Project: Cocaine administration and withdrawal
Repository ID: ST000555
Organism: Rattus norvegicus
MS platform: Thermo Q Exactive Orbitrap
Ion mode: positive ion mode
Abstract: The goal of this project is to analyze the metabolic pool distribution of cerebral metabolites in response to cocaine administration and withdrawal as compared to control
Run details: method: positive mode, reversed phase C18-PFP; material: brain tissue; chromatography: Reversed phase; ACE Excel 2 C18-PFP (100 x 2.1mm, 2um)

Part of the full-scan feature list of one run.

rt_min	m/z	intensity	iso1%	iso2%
2.79	900.0	3.1e4	-	-
2.79	495.6	8.6e4	33	-
2.79	567.6	4.9e4	-	-
2.79	301.3	4.8e4	-	-
2.79	267.2	4.0e4	-	-
2.79	334.2	3.6e4	-	-
2.79	469.8	3.6e4	-	-
2.79	537.6	3.4e4	-	-
2.80	825.1	1.4e5	23	-
2.80	238.1	1.2e5	-	-
2.80	323.2	9.7e4	23	14
2.80	697.5	4.3e4	-	-
2.80	928.1	4.0e4	-	-
2.80	604.2	3.9e4	-	-
2.80	239.2	3.7e4	-	-
2.81	550.9	1.4e5	15	-
2.81	742.9	8.7e4	-	-
2.81	731.3	3.8e4	-	-
2.81	240.2	3.7e4	-	-
2.81	532.6	6.0e4	-	-
2.81	161.2	5.9e4	-	-
2.81	928.9	5.1e4	-	-
2.81	630.1	5.1e4	51	-
2.81	679.2	5.0e4	-	-
2.81	683.6	4.8e4	50	-
2.81	898.1	4.4e4	-	-
2.81	966.6	3.5e4	-	-
2.81	179.3	3.2e4	-	-
2.82	652.3	1.2e5	-	-
2.82	178.1	1.1e5	-	-
2.82	739.3	1.1e5	-	-
2.82	563.8	7.9e4	-	-
2.82	574.3	5.5e4	-	-
2.82	393.5	5.1e4	40	-
2.82	321.3	5.0e4	-	-
2.82	741.6	4.7e4	-	-
2.82	619.6	4.4e4	-	-
2.82	553.3	4.2e4	-	-
2.82	602.8	3.6e4	-	-
2.83	803.6	1.1e5	-	-
